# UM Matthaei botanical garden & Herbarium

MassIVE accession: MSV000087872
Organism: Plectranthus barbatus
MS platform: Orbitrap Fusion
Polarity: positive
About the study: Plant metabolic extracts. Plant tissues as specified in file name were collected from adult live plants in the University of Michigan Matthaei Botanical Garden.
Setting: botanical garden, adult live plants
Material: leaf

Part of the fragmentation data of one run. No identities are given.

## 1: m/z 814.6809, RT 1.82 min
mass/charge = 122.925 190.912 206.886 258.899 274.873 290.847 342.862 358.835 410.848 426.821 525.785 663.616 783.661
I = 589 245 345 255 999 260 88 96 99 96 33 34 30

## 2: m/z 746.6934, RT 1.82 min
mass/charge = 122.925 190.912 206.886 258.899 274.873 274.903 290.847 310.173 342.860 347.302 358.839 419.295 426.822 445.267 457.742 659.096
I = 613 250 623 152 999 65 402 36 40 36 44 40 78 35 40 42

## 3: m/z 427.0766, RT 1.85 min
mass/charge = 112.896 189.007 201.008 219.016 237.029 243.018 255.039 261.028 265.025 273.029 279.038 291.040 321.049 338.137 338.254 381.070 399.081 427.074
I = 91 102 84 116 177 109 166 999 120 145 774 221 504 134 65 183 385 361

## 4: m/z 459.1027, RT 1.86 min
mass/charge = 142.841 150.040 158.997 170.997 177.007 188.109 189.007 207.017 219.017 231.017 249.028 249.054 254.267 267.038 279.037 309.049 338.110 338.145
I = 36 38 140 105 104 40 100 62 766 217 538 48 41 146 48 999 64 59

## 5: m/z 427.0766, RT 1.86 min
mass/charge = 170.996 189.007 201.007 219.017 229.097 243.017 247.107 261.028 265.024 265.118 273.028 279.039 291.039 321.050 335.778 381.071 399.084 427.077
I = 68 170 171 151 313 211 245 999 218 97 117 646 204 395 59 52 51 264

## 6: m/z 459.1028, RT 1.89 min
mass/charge = 158.997 161.039 170.996 177.007 189.007 219.018 231.017 232.944 249.028 267.039 268.218 279.040 309.049
I = 137 44 72 95 65 680 245 45 415 182 47 52 999

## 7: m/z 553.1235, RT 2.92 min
mass/charge = 78.002 201.007 219.018 237.028 240.099 295.050 307.048 325.058 343.069 352.919 355.070 373.081 416.314 553.124
I = 56 76 571 943 57 106 95 314 128 64 999 471 64 689

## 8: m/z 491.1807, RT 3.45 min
mass/charge = 104.055 158.997 177.007 177.055 267.090 271.085 283.121 325.097 325.132 337.967 338.003 343.143 344.155 385.152 445.174 463.184 491.177
I = 64 92 113 111 154 81 115 79 999 127 137 451 66 160 331 270 651

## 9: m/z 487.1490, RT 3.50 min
mass/charge = 98.977 158.996 177.007 193.049 249.080 267.092 279.091 291.090 297.101 309.100 321.101 339.112 357.123 381.121 441.145 487.149
I = 33 87 69 61 32 34 65 102 131 69 598 999 45 413 68 79

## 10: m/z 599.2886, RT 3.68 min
mass/charge = 84.082 121.048 123.118 166.160 184.170 216.123 283.139 285.182 298.201 385.268 389.697 417.716 488.214 499.301 599.288
I = 43 17 16 18 163 103 16 25 157 27 19 23 17 36 999

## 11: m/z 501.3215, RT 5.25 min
mass/charge = 147.117 173.132 175.148 185.133 187.148 199.149 203.143 205.159 215.143 217.123 221.153 263.127 419.295 437.306 455.315 465.301 483.312 501.316
I = 347 699 394 349 602 350 556 435 429 321 999 650 352 434 320 516 446 996

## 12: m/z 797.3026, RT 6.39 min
mass/charge = 225.039 233.081 245.081 273.076 295.132 297.112 299.127 305.117 313.144 317.138 323.128 326.115 331.118 341.138 343.117 361.128 379.139 401.160
I = 375 59 47 42 175 45 64 81 53 56 999 237 98 661 58 160 43 290
